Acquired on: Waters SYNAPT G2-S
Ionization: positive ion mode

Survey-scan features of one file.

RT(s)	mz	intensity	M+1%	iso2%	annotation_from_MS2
221	233.116	3.8e3	-	-
221	137.060	2.4e3	-	-
224	131.049	6.6e4	-	-
224	103.055	3.9e4	-	-
224	118.065	4.5e3	-	-
224	113.986	3.6e3	-	-
228	217.032	3.3e3	-	-
228	305.185	3.1e3	-	-
228	425.142	3.0e3	-	-
228	425.178	2.8e3	-	-
232	185.115	7.4e3	-	-
236	351.140	3.3e3	-	-
236	471.181	2.8e3	-	-
241	161.060	1.2e4	-	-
241	333.131	6.9e3	-	-
241	133.065	4.1e3	-	-
241	265.104	4.1e3	18	-
241	451.193	3.5e3	-	-
241	397.146	2.5e3	-	-
244	409.146	4.7e3	-	-
249	369.151	1.4e6	15	2
249	731.278	1.3e5	-	-
249	715.311	8.1e4	-	-
249	311.148	7.3e4	16	-
249	193.062	3.7e4	-	-
249	385.120	3.0e4	-	-
249	184.057	2.7e4	-	-
249	135.117	2.2e4	-	-
249	391.133	2.2e4	13	-
249	193.120	2.0e4	-	-
249	265.143	1.9e4	-	-
249	272.072	1.6e4	8	-
249	107.086	1.5e4	-	-
249	153.127	1.1e4	-	-
249	519.218	1.1e4	-	-
249	247.132	1.0e4	-	-
249	431.121	8.5e3	20	-
249	281.078	7.4e3	-	-
249	275.127	7.4e3	-	-
249	172.976	7.0e3	-	-
249	400.081	6.1e3	-	-
249	202.067	5.8e3	-	-
249	401.088	5.1e3	-	-
249	118.065	3.2e3	-	-
249	229.122	2.9e3	-	-
249	561.149	2.6e3	-	-
249	199.021	2.5e3	-	-
249	219.138	2.4e3	-	-
249	159.117	2.4e3	-	-
249	141.019	2.4e3	-	-
249	123.081	2.3e3	-	-
249	105.070	2.2e3	-	-
249	232.996	2.1e3	-	-
249	143.086	2.0e3	-	-
249	147.117	1.9e3	-	-
253	271.165	1.9e5	-	-	C13H23N2O4+
253	130.050	3.6e4	-	-
253	254.139	2.4e4	-	-
253	125.096	2.0e4	-	-
253	147.077	1.8e4	-	-
253	129.067	1.7e4	-	-
253	315.128	1.1e4	-	-
253	505.240	8.8e3	-	-
253	295.151	7.5e3	-	-
253	231.138	3.5e3	-	-
253	385.147	3.4e3	-	-
253	409.182	2.4e3	-	-
253	209.115	2.2e3	-	-
253	223.132	2.1e3	-	-
256	429.172	9.7e4	18	-	C18H30NaO10+
256	176.070	9.1e3	-	-
256	223.073	8.3e3	-	-
256	253.141	5.1e3	-	-
256	286.201	4.8e3	-	-
256	451.154	3.9e3	-	-
256	149.132	3.7e3	-	-
256	221.078	2.4e3	-	-
256	195.138	2.0e3	-	-
261	328.211	5.6e3	-	-
261	449.139	3.7e3	-	-
261	203.070	2.1e3	-	-
264	193.062	4.4e4	-	-
264	293.138	2.1e4	-	-
264	445.146	4.6e3	-	-
264	147.117	2.1e3	-	-
269	379.099	3.4e3	-	-
273	330.227	1.0e5	-	-
273	411.161	2.8e3	18	-
273	235.132	2.6e3	-	-
281	369.151	4.9e4	18	-
281	391.133	4.4e3	-	-
281	193.120	3.6e3	-	-
281	349.088	2.9e3	-	-
281	457.202	2.4e3	-	-
281	431.122	2.3e3	-	-
281	413.141	2.1e3	-	-
281	229.086	2.0e3	-	-
284	452.189	4.4e3	-	-
289	286.201	1.5e6	14	-
289	125.096	2.0e3	-	-
292	303.086	3.3e4	-	-
292	501.099	1.4e4	22	-
292	267.120	1.1e4	-	-
292	180.102	4.6e3	-	-
292	449.177	4.6e3	-	-
297	330.227	3.3e4	-	-
305	268.910	2.6e3	-	-
305	407.164	2.6e3	-	-
305	407.130	2.3e3	-	-
309	190.933	2.4e3	-	-
309	233.079	2.2e3	-	-
309	137.988	2.0e3	-	-
312	463.156	1.2e5	-	-
312	479.123	1.4e4	-	-
312	265.143	5.5e3	-	-
312	297.167	2.6e3	-	-
312	288.217	2.6e3	-	-
312	195.912	1.9e3	-	-
317	113.964	4.0e3	-	-
317	498.144	3.8e3	-	-
321	170.060	4.9e4	-	-
321	115.055	2.2e3	-	-
325	286.201	1.6e4	18	-
325	308.184	4.0e3	-	-
325	247.096	3.7e3	-	-
325	407.166	2.9e3	-	-
329	371.167	7.9e3	-	-
329	328.212	7.3e3	-	-
329	180.102	4.2e3	-	-
329	305.185	2.2e3	-	-
334	310.201	9.3e4	-	-
340	454.206	7.2e4	-	-	C22H32NO9+
340	269.137	2.0e3	-	-
345	267.121	2.3e4	-	-
345	341.120	6.0e3	-	-
345	249.111	3.3e3	-	-
349	288.217	4.7e4	-	-
349	285.185	4.0e4	-	-
349	330.227	2.5e4	-	-
349	331.227	2.4e4	-	-
349	313.215	7.1e3	-	-
349	298.201	4.4e3	-	-
349	159.117	4.3e3	-	-
349	385.146	3.9e3	-	-
349	229.142	3.7e3	-	-
349	143.086	3.0e3	-	-
349	411.198	2.7e3	-	-
349	128.063	2.6e3	-	-
349	157.101	2.1e3	-	-
354	463.156	1.9e4	-	-
354	369.152	6.2e3	-	-
354	469.203	4.1e3	-	-
354	247.132	3.5e3	-	-
354	372.237	2.2e3	-	-
357	278.175	4.6e5	-	-	C16H24NO3+
357	454.206	1.6e5	-	-
357	476.188	1.2e5	-	-
357	253.143	1.0e5	-	-
357	435.198	3.6e4	23	-
357	275.125	1.8e4	-	-
357	308.185	1.6e4	-	-
357	201.164	8.6e3	-	-
357	527.187	6.4e3	-	-
357	413.213	4.5e3	-	-
357	180.102	4.1e3	-	-
357	219.174	3.6e3	-	-
357	286.200	3.3e3	-	-
357	165.091	3.3e3	-	-
357	203.107	2.5e3	-	-
357	214.986	2.0e3	-	-
362	310.201	1.8e6	16	-
362	251.128	4.4e4	-	-
362	273.109	1.4e4	17	-
362	332.184	1.1e4	-	-
362	551.281	1.0e4	-	-
362	149.096	6.2e3	-	-
362	412.283	6.0e3	-	-
362	255.210	5.8e3	-	-
362	455.187	5.7e3	-	-
362	121.102	5.4e3	-	-
362	131.086	5.0e3	-	-
362	105.070	2.5e3	-	-
362	345.205	2.3e3	-	-
366	464.190	4.5e5	22	-	C23H30NO9+
366	300.216	3.6e5	15	-
366	563.245	6.2e4	-	-
366	565.260	6.0e4	27	-	C27H42NaO11+
366	347.221	4.8e4	-	-
366	486.172	3.4e4	-	-
366	145.065	3.0e4	-	-
366	329.211	2.3e4	-	-
366	253.143	1.3e4	-	-
366	282.111	1.1e4	-	-
366	115.054	7.7e3	-	-
366	478.171	5.7e3	30	-
366	332.230	5.4e3	-	-
366	507.255	5.3e3	-	-
366	263.126	4.3e3	-	-
366	317.211	4.1e3	-	-
366	409.146	3.8e3	-	-
366	163.075	3.7e3	-	-
366	139.112	3.7e3	-	-
366	117.070	3.5e3	-	-
366	471.219	3.2e3	-	-
366	299.199	3.0e3	-	-
366	322.199	2.9e3	-	-
366	217.159	2.9e3	-	-
366	587.242	2.3e3	-	-
366	283.205	2.2e3	-	-
366	119.086	2.0e3	-	-
366	295.152	1.9e3	-	-
366	499.214	1.9e3	-	-
369	475.246	1.5e4	-	-
369	449.176	8.3e3	-	-
369	450.176	8.0e3	-	-
369	291.120	5.2e3	-	-
369	455.223	3.5e3	-	-
369	527.245	2.8e3	-	-
369	187.148	2.1e3	-	-
369	233.153	2.1e3	-	-
374	411.162	2.6e4	-	-
374	217.032	9.9e3	-	-
374	365.120	9.5e3	-	-
374	235.131	7.6e3	-	-
374	269.190	6.8e3	-	-
374	237.088	6.7e3	-	-
374	297.167	4.6e3	-	-
374	251.179	4.5e3	-	-
374	281.172	3.2e3	-	-
374	195.138	3.1e3	-	-
374	433.146	2.6e3	-	-
374	145.102	2.4e3	-	-
374	167.107	2.3e3	-	-
374	281.136	2.3e3	-	-
374	351.140	2.2e3	-	-
378	288.159	8.9e4	-	-
378	505.239	2.0e4	30	-
378	310.141	1.4e4	-	-
378	535.250	1.0e4	36	-
378	358.258	9.3e3	-	-
378	271.205	9.1e3	-	-
378	435.198	8.4e3	-	-
378	253.195	6.9e3	-	-
378	477.172	5.5e3	-	-
378	172.976	3.7e3	-	-
378	232.996	3.7e3	-	-
378	133.102	2.4e3	-	-
378	233.117	2.2e3	-	-
378	283.150	2.1e3	-	-
383	367.135	6.2e4	-	-
383	201.055	2.7e4	-	-
383	199.021	1.4e4	9	-
383	274.143	1.4e4	20	-	C16H20NO3+
383	300.157	9.1e3	17	-
383	453.208	5.5e3	-	-
383	277.141	4.0e3	-	-
383	354.227	3.1e3	-	-
383	191.105	3.0e3	-	-
383	349.198	2.7e3	-	-
383	147.080	2.7e3	-	-
383	368.115	1.9e3	-	-
386	356.242	6.6e4	21	-
386	287.200	5.0e4	-	-	C19H27O2+
386	354.100	3.7e4	-	-
386	503.224	3.7e4	-	-
386	457.203	3.1e4	-	-
386	296.125	1.2e4	21	-
386	353.157	1.0e4	-	-
386	344.243	9.5e3	-	-
386	265.141	6.7e3	-	-
386	324.215	6.3e3	-	-
386	481.204	3.8e3	-	-
386	293.135	3.4e3	-	-
386	314.174	2.9e3	-	-
386	463.231	2.7e3	-	-
386	237.147	2.3e3	-	-
386	247.169	2.2e3	-	-
386	319.153	2.1e3	-	-
386	135.117	1.9e3	-	-
391	529.260	1.8e4	-	-
391	355.136	7.8e3	-	-
391	439.193	7.8e3	31	-
391	413.177	7.4e3	-	-
391	223.169	2.8e3	-	-
391	137.060	2.1e3	-	-
395	398.064	1.1e4	-	-
395	360.273	3.3e3	-	-
395	415.192	2.9e3	-	-
395	483.217	2.4e3	-	-
395	553.259	2.0e3	-	-
398	314.232	4.3e5	15	-
398	338.232	1.9e4	-	-
398	513.298	1.8e4	-	-
398	255.159	1.5e4	-	-
398	459.218	6.1e3	-	-
398	342.172	5.6e3	-	-
398	411.161	5.4e3	-	-
398	257.154	2.8e3	-	-
398	437.177	2.7e3	26	-
398	153.128	2.4e3	-	-
403	358.258	1.5e4	-	-
403	391.135	1.3e4	17	-
403	451.192	7.6e3	23	-
403	317.249	7.4e3	-	-
403	149.097	5.1e3	-	-
403	121.102	5.0e3	-	-
403	118.065	2.1e3	-	-
407	412.283	2.2e4	25	-
407	219.174	1.3e4	-	-
407	476.190	6.2e3	-	-
407	300.158	5.6e3	-	-
407	355.262	5.5e3	-	-
407	589.297	4.7e3	-	-
407	337.252	4.0e3	-	-
407	165.091	3.1e3	-	-
407	384.273	2.9e3	-	-
407	430.293	2.8e3	-	-
407	215.104	2.7e3	-	-
407	355.171	2.6e3	-	-
407	373.273	2.6e3	-	-
407	147.117	2.2e3	-	-
407	386.289	1.9e3	-	-
407	498.172	1.9e3	-	-
412	535.286	1.0e5	-	-	C27H44NaO9+
412	257.226	5.0e4	-	-
412	441.208	2.1e4	22	-
412	453.172	5.8e3	-	-
412	485.235	4.9e3	-	-
412	161.133	2.8e3	-	-
412	175.148	2.8e3	-	-
412	267.123	2.7e3	-	-
412	265.178	2.6e3	-	-
412	189.163	2.2e3	-	-
412	487.229	2.0e3	-	-
412	323.182	2.0e3	-	-
415	209.117	1.0e5	-	-	C12H17O3+
415	369.151	2.1e4	-	-
415	328.248	1.9e4	-	-
415	261.109	1.3e4	-	-
420	437.213	3.5e4	23	-
420	489.244	3.0e4	-	-
420	255.210	2.4e4	-	-
420	393.151	1.3e4	-	-
420	413.177	1.1e4	-	-
420	340.248	7.5e3	-	-
420	479.223	6.7e3	-	-
420	251.126	5.5e3	-	-
420	449.177	3.7e3	-	-
420	203.179	3.6e3	-	-
420	523.250	2.9e3	-	-
420	455.224	2.9e3	-	-
420	251.163	2.5e3	-	-
420	163.149	2.3e3	-	-
420	199.147	2.1e3	-	-
424	533.270	9.5e3	-	-
424	511.249	3.0e3	-	-
424	325.161	2.8e3	-	-
424	100.957	2.4e3	-	-
427	414.299	6.5e4	-	-
427	342.263	6.8e3	23	-
427	366.262	3.2e3	-	-
427	339.266	3.2e3	-	-
432	513.265	6.9e3	29	-
432	250.177	6.6e3	-	-
432	257.226	6.4e3	-	-
432	373.272	3.1e3	-	-
432	356.265	2.8e3	-	-
432	443.224	2.2e3	-	-
436	357.278	7.0e3	27	-
436	591.312	6.9e3	-	-
440	240.232	4.4e4	-	-
440	368.279	1.6e4	-	-
440	271.188	2.5e3	-	-
444	419.203	6.7e3	-	-
444	139.988	3.3e3	-	-
444	203.179	3.1e3	-	-
449	237.148	3.1e3	-	-
449	405.224	2.1e3	-	-
452	416.315	1.5e4	-	-
452	449.250	3.8e3	19	-
456	209.117	7.3e4	-	-	C12H17O3+
456	350.253	3.5e3	23	-
464	421.218	3.2e3	-	-
464	329.229	2.2e3	-	-
480	307.187	5.4e3	16	-
488	359.240	1.1e4	-	-
505	289.153	1.7e4	-	-
505	235.169	6.9e3	-	-
512	365.135	5.2e4	19	-
517	269.208	6.8e3	-	-
517	335.218	4.6e3	24	-
517	313.235	2.0e3	-	-
520	335.125	1.4e5	17	-
520	351.099	1.9e4	-	-
520	361.234	1.8e4	-	-
520	317.208	5.0e3	-	-
520	279.192	3.4e3	-	-
525	301.141	5.9e4	-	-
537	683.431	7.2e3	-	-
537	283.224	3.9e3	-	-
